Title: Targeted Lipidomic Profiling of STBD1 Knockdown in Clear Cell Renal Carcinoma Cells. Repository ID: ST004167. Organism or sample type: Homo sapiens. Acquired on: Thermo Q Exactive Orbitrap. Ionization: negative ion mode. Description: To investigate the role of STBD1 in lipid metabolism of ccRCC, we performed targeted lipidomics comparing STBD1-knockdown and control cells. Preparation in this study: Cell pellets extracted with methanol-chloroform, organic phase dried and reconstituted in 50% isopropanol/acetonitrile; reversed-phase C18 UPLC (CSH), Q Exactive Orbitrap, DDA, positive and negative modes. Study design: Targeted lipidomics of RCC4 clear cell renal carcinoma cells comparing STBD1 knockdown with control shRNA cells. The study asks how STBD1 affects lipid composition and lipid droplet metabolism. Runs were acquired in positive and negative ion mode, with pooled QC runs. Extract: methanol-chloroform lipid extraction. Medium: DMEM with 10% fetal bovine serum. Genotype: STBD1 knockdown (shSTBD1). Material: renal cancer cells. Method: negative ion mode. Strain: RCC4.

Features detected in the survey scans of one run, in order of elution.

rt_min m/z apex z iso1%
5.64 560.8856 1.9e4 - -
5.64 226.9661 1.8e4 - -
5.64 506.8616 1.8e4 - -
5.64 537.9012 1.8e4 - -
5.64 380.8730 1.7e4 - -
5.64 842.5553 1.6e4 - -
5.64 643.8506 1.4e4 - -
5.64 204.9400 1.4e4 - -
5.64 634.8901 1.4e4 - -
5.64 344.1355 1.3e4 - -
5.64 395.9086 1.3e4 - -
5.66 640.8402 3.0e4 - -
5.66 231.8710 1.8e4 - -
5.66 333.9385 1.7e4 - -
5.66 281.8541 1.5e4 - -
5.66 936.5094 1.2e4 - -
5.69 1149.6915 4.9e4 1 71
5.69 1003.4938 1.7e4 - -
5.72 409.2055 1.1e5 1 28
5.72 454.2033 5.8e4 - -
5.72 248.9867 3.5e4 - -
5.72 200.8585 3.2e4 - -
5.72 248.9836 2.8e4 - -
5.72 438.2083 1.9e4 - -
5.72 844.5701 1.8e4 - -
5.72 346.8723 1.7e4 - -
5.72 609.3998 1.6e4 - -
5.72 212.9106 1.4e4 - -
5.72 474.3100 1.2e4 - -
5.74 717.5196 2.1e4 1 41
5.77 913.5845 5.0e4 1 51
5.77 694.4673 1.4e4 - -
5.80 935.5062 2.2e4 - -
5.80 298.8875 1.2e4 - -
5.82 951.5763 1.2e5 1 68
5.82 961.6048 8.8e4 1 76
5.82 978.5953 2.5e4 1 61
5.85 817.5035 9.4e4 1 47
5.85 505.3332 9.3e4 1 38
5.85 619.3102 4.0e4 - -
